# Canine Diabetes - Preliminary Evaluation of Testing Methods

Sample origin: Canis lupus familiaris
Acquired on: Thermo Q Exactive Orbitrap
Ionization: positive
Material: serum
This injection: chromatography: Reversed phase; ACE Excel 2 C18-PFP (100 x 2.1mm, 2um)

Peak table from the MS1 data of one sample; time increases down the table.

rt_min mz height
0.06 135.079 2.6e6
0.06 149.082 1.4e6
0.06 128.056 3.8e6
0.06 113.045 2.2e6
0.06 127.072 2.1e6
0.06 129.040 2.0e6
0.06 172.956 1.5e7
0.06 429.372 9.3e6
0.06 434.229 9.1e6
0.06 430.377 5.6e6
0.06 124.087 4.0e6
0.06 91.504 2.3e6
0.06 144.982 2.0e6
0.06 171.959 1.9e6
0.06 786.598 1.5e6
0.06 784.583 1.3e6
0.07 406.747 3.2e6
0.07 758.568 3.1e6
0.07 101.071 2.8e6
0.07 132.531 2.3e6
0.07 114.016 1.4e6
0.07 420.763 1.2e6
0.07 419.754 1.1e6
0.07 282.910 1.1e6
0.07 111.020 9.3e7
0.07 112.018 3.7e7
0.07 109.522 3.5e7
0.07 98.014 1.6e7
0.07 99.512 1.2e7
0.07 90.507 9.2e6
0.07 89.008 8.4e6
0.07 181.988 6.6e6
0.07 131.533 5.4e6
0.07 113.016 5.1e6
0.07 100.510 4.6e6
0.07 186.980 3.0e6
0.07 111.518 2.1e6
0.07 140.961 1.9e6
0.07 139.988 1.2e6
0.07 130.533 1.2e6
0.07 110.020 4.6e8
0.07 98.512 2.2e8
0.07 89.507 1.2e8
0.07 182.985 9.0e7
0.07 102.034 5.4e7
0.07 110.521 4.5e7
0.07 109.023 2.7e7
0.07 141.958 2.4e7
0.07 97.514 1.4e7
0.07 99.013 1.3e7
0.07 154.990 1.3e7
0.07 81.520 1.1e7
0.07 113.963 8.4e6
0.07 77.999 7.3e6
0.07 88.509 7.1e6
0.07 167.012 6.4e6
0.07 90.009 6.2e6
0.07 180.989 6.2e6
0.07 102.535 4.6e6
0.07 122.547 3.7e6
0.07 328.914 3.3e6
0.07 138.995 2.7e6
0.07 117.028 2.2e6
0.07 224.011 2.2e6
0.07 287.888 2.1e6
0.07 159.969 2.1e6
0.07 148.474 1.9e6
0.07 139.963 1.6e6
0.07 94.045 1.4e6
0.07 118.086 1.4e6
0.07 119.025 1.3e6
0.07 200.995 1.2e6
0.07 143.039 1.2e6
0.08 171.993 2.7e6
0.08 199.987 1.2e6
0.08 158.961 2.1e6
0.15 115.075 1.7e6
0.15 101.060 1.3e6
0.21 74.060 1.5e6
0.25 119.081 1.3e6
0.54 159.969 3.8e6
0.56 141.958 6.0e6
0.57 158.003 1.5e6
0.57 120.023 1.3e6
0.59 203.033 1.5e6
0.60 90.526 2.0e8
0.60 125.986 1.4e8
0.60 143.997 6.8e7
0.60 79.018 6.1e7
0.60 99.531 5.0e7
0.60 102.970 4.1e7
0.60 81.521 3.8e7
0.60 84.960 3.3e7
0.60 70.013 3.0e7
0.60 88.023 2.5e7
0.60 102.034 1.8e7
0.60 167.012 1.7e7
0.60 130.965 1.5e7
0.60 120.981 1.4e7
0.60 91.027 1.2e7
0.60 148.975 1.2e7
0.60 232.927 1.2e7
0.60 214.917 1.2e7
0.60 162.007 9.2e6
0.60 171.991 8.5e6
0.60 255.943 6.3e6
0.60 128.019 5.8e6
0.60 185.023 4.0e6
0.60 100.033 3.6e6
0.60 79.519 3.1e6
0.60 129.979 2.9e6
0.60 110.009 2.8e6
0.60 111.039 2.8e6
0.60 108.536 2.6e6
0.60 273.954 2.6e6
0.60 82.022 2.5e6
0.60 97.028 2.3e6
0.60 91.024 2.2e6
0.60 151.035 2.0e6
0.60 105.003 1.9e6
0.60 97.534 1.8e6
0.60 97.991 1.8e6
0.60 190.002 1.7e6
0.60 102.535 1.6e6
0.60 144.992 1.6e6
0.60 147.989 1.6e6
0.60 82.537 1.5e6
0.60 91.524 1.5e6
0.60 100.029 1.4e6
0.60 142.989 1.4e6
0.60 93.015 1.4e6
0.60 70.514 1.4e6
0.60 134.991 1.3e6
0.61 140.068 3.0e6
0.61 250.938 2.4e6
0.61 146.165 2.4e6
0.61 344.874 1.7e6
0.61 362.885 1.2e6
0.63 152.947 1.1e7
0.63 282.904 3.6e6
0.63 350.891 2.8e6
0.63 147.112 1.3e6
0.64 220.934 1.2e7
0.64 288.921 1.1e7
0.64 170.957 3.5e6
0.65 226.951 1.3e8
0.65 90.977 7.6e7
0.65 158.964 6.0e7
0.65 362.925 1.7e7
0.65 294.938 1.6e7
0.65 430.913 1.2e7
0.65 82.026 8.6e6
0.65 242.925 6.5e6
0.65 498.900 5.7e6
0.65 566.887 4.5e6
0.65 83.022 1.1e6
0.65 310.912 1.1e6
0.66 352.896 4.1e6
0.66 420.884 3.4e6
0.66 488.871 2.1e6
0.66 106.950 1.6e6
0.66 354.894 1.3e6
0.66 174.938 1.3e6
0.67 284.909 3.9e6
0.67 410.855 2.4e6
0.67 191.076 1.4e6
0.67 286.906 1.2e6
0.68 216.922 5.1e7
0.68 80.948 4.4e7
0.68 206.893 2.3e7
0.68 218.919 1.6e7
0.68 82.945 1.6e7
0.68 208.890 1.5e7
0.68 264.852 9.3e6
0.68 266.849 8.6e6
0.68 148.935 8.3e6
0.68 324.807 4.5e6
0.68 232.896 4.2e6
0.68 222.867 3.4e6
0.68 382.766 2.9e6
0.68 150.932 2.8e6
0.68 210.887 2.4e6
0.68 224.864 2.2e6
0.68 380.769 1.9e6
0.68 326.804 1.9e6
0.68 384.763 1.7e6
0.68 442.721 1.2e6
0.70 138.906 1.4e7
0.70 140.903 8.7e6
0.70 200.040 5.9e6
0.70 96.922 5.8e6
0.70 98.919 1.9e6
0.70 120.003 1.7e6
0.70 134.019 1.5e6
0.70 142.900 1.4e6
0.70 112.896 1.3e6
0.70 156.077 6.9e7
0.70 219.026 2.3e7
0.70 256.820 1.1e7
0.70 254.823 8.8e6
0.70 198.862 7.5e6
0.70 196.865 7.5e6
0.70 258.817 5.6e6
0.70 110.071 4.9e6
0.70 169.986 4.2e6
0.70 314.778 3.9e6
0.70 372.737 3.2e6
0.70 155.043 3.1e6
0.70 312.781 2.6e6
0.70 374.734 2.3e6
0.70 200.859 2.3e6
0.70 430.696 2.2e6
0.70 316.776 2.1e6
0.70 194.032 2.0e6
0.70 106.050 2.0e6
0.70 432.693 2.0e6
0.70 272.794 1.8e6
0.70 370.740 1.6e6
0.70 270.797 1.3e6
0.70 434.690 1.2e6
0.70 150.013 1.1e6
0.71 175.119 8.5e7
0.71 178.058 1.6e7
0.71 191.040 9.2e6
0.71 261.011 6.1e6
0.71 318.969 4.8e6
0.71 148.004 4.5e6
0.71 224.112 3.4e6
0.71 320.966 3.0e6
0.71 161.128 2.6e6
0.71 142.047 2.5e6
0.71 133.061 2.3e6
0.71 164.029 1.8e6
0.71 126.102 1.5e6
0.72 203.052 2.8e8
0.72 192.074 2.6e7
0.72 383.115 1.1e7
0.72 126.022 8.5e6
0.73 147.076 2.0e8
0.73 169.058 1.6e8
0.73 130.050 4.5e7
0.73 189.159 3.1e7
0.73 90.055 2.0e7
0.73 249.095 1.1e7
0.73 151.047 8.8e6
0.73 185.032 8.7e6
0.73 145.049 7.7e6
0.73 152.032 7.7e6
0.73 198.097 6.9e6
0.73 127.039 6.8e6
0.73 85.028 6.0e6
0.73 97.028 4.7e6
0.73 114.060 3.2e6
0.73 270.117 2.5e6
0.73 180.086 2.1e6
0.73 148.073 1.6e6
0.73 83.060 1.4e6
0.73 170.092 1.5e8
0.73 120.065 4.1e7
0.73 227.113 2.6e7
0.73 325.112 5.6e6
0.73 157.170 3.8e6
0.73 124.087 3.2e6
0.73 102.055 2.9e6
0.73 163.060 2.7e6
0.73 144.065 2.5e6
0.73 315.127 1.9e6
0.73 74.060 1.5e6
0.73 171.089 1.3e6
0.73 117.054 1.2e6
0.73 84.044 1.2e6
0.74 132.065 1.5e7
0.74 391.101 4.8e6
0.74 223.092 4.2e6
0.74 241.102 4.1e6
0.74 154.047 1.8e6
0.75 280.091 1.2e7
0.75 258.109 1.1e7
0.75 245.074 3.9e6
0.75 148.042 3.3e6
0.76 121.072 2.1e8
0.76 188.035 3.3e7
0.76 198.123 1.9e7
0.76 241.129 1.5e7
0.76 122.069 3.2e6
0.77 120.077 8.6e6
0.77 148.060 6.2e6
0.77 191.139 4.0e6
0.77 189.134 2.1e6
0.77 204.009 2.0e6
0.77 83.022 1.8e6
0.77 353.080 1.7e6
0.77 220.105 1.5e6
0.77 198.084 1.2e7
0.77 210.017 1.5e6
0.78 166.053 9.8e7
0.78 159.076 9.1e6
0.78 308.217 1.9e6
0.78 149.026 1.7e6
0.78 176.103 4.5e7
0.78 93.055 3.3e6
0.78 75.044 1.3e6
0.79 257.146 1.2e7
0.79 115.037 3.8e6
0.79 177.007 1.3e6
0.79 112.028 1.3e6
0.80 159.051 4.1e7
0.80 235.165 4.0e7
0.80 181.033 1.2e7
0.80 100.050 3.1e6
0.81 118.086 6.9e8
0.81 140.068 7.8e6
0.81 116.046 7.6e6
0.81 119.083 2.4e6
0.81 134.081 2.2e6
0.81 128.521 1.7e6
0.82 221.186 4.8e7
0.82 104.071 3.4e7
0.82 187.057 1.3e7
0.83 104.107 9.9e7
0.83 182.048 4.9e7
0.83 129.054 8.9e6
0.83 131.533 3.5e6
0.83 204.030 2.5e6
0.83 143.041 2.3e6
0.83 165.075 2.1e6
0.83 115.087 1.5e6
0.83 99.044 1.5e6
0.83 140.538 1.4e6
0.83 249.028 1.2e6
0.84 117.068 4.3e6
0.84 191.150 1.7e6
0.86 116.070 1.0e9
0.86 70.065 1.4e7
0.86 138.052 1.4e7
0.86 130.061 4.7e6
0.86 171.051 2.6e6
0.86 112.050 2.1e6
0.87 129.066 5.4e7
0.88 148.096 6.6e6
0.89 137.071 1.4e7
0.89 135.095 8.7e6
0.90 132.077 8.5e7
0.90 151.144 1.5e7
0.90 76.076 1.1e7
0.90 276.118 1.6e6
0.90 162.076 1.4e6
0.92 189.134 5.5e6
0.93 114.066 5.5e8
0.93 227.124 4.1e7
0.93 115.063 6.6e6
0.93 136.048 6.6e6
0.93 190.118 5.0e6
0.93 249.106 4.5e6
0.93 138.055 3.2e6
0.93 189.061 1.6e6
0.96 162.112 3.3e8
0.96 323.217 3.9e6
0.96 184.094 1.7e6
0.97 175.107 2.3e7
0.97 127.050 2.0e6
0.97 157.061 1.2e6
1.00 148.097 2.5e6
1.00 143.081 2.1e6
1.00 184.071 1.2e6
1.01 120.065 1.8e7
1.01 203.150 1.1e7
1.03 142.047 1.3e6
1.04 144.102 1.7e7
1.04 146.539 1.3e6
1.04 217.068 1.1e6
1.05 229.129 1.4e6
1.05 225.123 1.2e6
1.08 173.165 1.6e6
1.08 148.060 1.3e6
1.09 141.066 1.9e7
1.09 198.087 1.9e6
1.10 203.034 1.8e6
1.10 181.052 1.7e6
1.13 118.086 7.0e8
1.13 72.081 4.8e7
1.13 140.068 7.0e6
1.13 119.083 2.1e6
1.13 101.060 1.4e6
1.15 132.065 5.7e6
1.18 171.076 1.1e7
1.19 173.042 1.2e6
1.21 148.097 3.5e7
1.21 119.018 8.2e6
1.21 103.520 5.1e6
1.21 174.991 4.6e6
1.21 130.526 4.4e6
1.21 128.023 3.6e6
1.21 106.023 2.0e6
1.21 205.028 1.7e6
1.21 233.981 1.4e6
1.21 170.012 1.3e6
1.21 74.024 1.1e6
1.21 170.078 1.1e6
1.22 130.086 1.4e7
